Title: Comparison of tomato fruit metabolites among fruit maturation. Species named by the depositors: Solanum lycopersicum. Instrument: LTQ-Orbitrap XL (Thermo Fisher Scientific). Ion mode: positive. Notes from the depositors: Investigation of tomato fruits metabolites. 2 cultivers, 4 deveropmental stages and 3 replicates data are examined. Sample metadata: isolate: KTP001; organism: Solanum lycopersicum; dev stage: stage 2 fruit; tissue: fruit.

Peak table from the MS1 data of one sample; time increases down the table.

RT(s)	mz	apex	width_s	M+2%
15	578.377	4.1e4	9	-
15	578.407	3.2e4	19	-
17	578.424	3.7e4	13	-
21	578.460	3.3e4	17	-
23	107.070	3.5e4	21	-
38	578.183	3.4e4	13	-
42	578.285	1.2e5	6	-
42	578.329	1.2e5	21	-
42	310.975	8.5e4	5	-
42	578.566	4.4e4	9	-
44	187.082	2.6e5	5	-
44	296.943	2.5e5	5	-
44	309.974	2.4e5	5	-
44	218.984	2.3e5	5	-
44	261.031	2.2e5	5	-
44	122.537	2.2e5	6	-
44	214.918	2.0e5	6	-
44	227.984	1.8e5	5	-
44	327.056	1.7e5	6	-
44	189.097	1.7e5	5	-
44	113.532	1.7e5	6	-
44	286.044	1.6e5	5	-
44	143.997	1.5e5	6	-
44	311.972	1.4e5	5	-
44	257.977	1.4e5	5	-
44	578.426	1.4e5	9	-
44	578.449	1.3e5	7	-
44	578.320	1.2e5	26	-
44	148.976	1.2e5	5	-
44	578.370	1.1e5	9	-
44	190.075	1.1e5	9	-
44	160.993	1.1e5	6	-
44	143.050	1.0e5	7	-
44	255.939	1.0e5	6	-
44	197.041	1.0e5	6	-
44	199.231	9.6e4	6	-
44	472.247	9.1e4	9	-
44	578.209	8.3e4	6	-
44	174.025	7.4e4	6	-
44	680.035	7.2e4	9	-
